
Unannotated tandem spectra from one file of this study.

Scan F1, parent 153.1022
70.065[5]; 84.044[21]; 153.102[100]
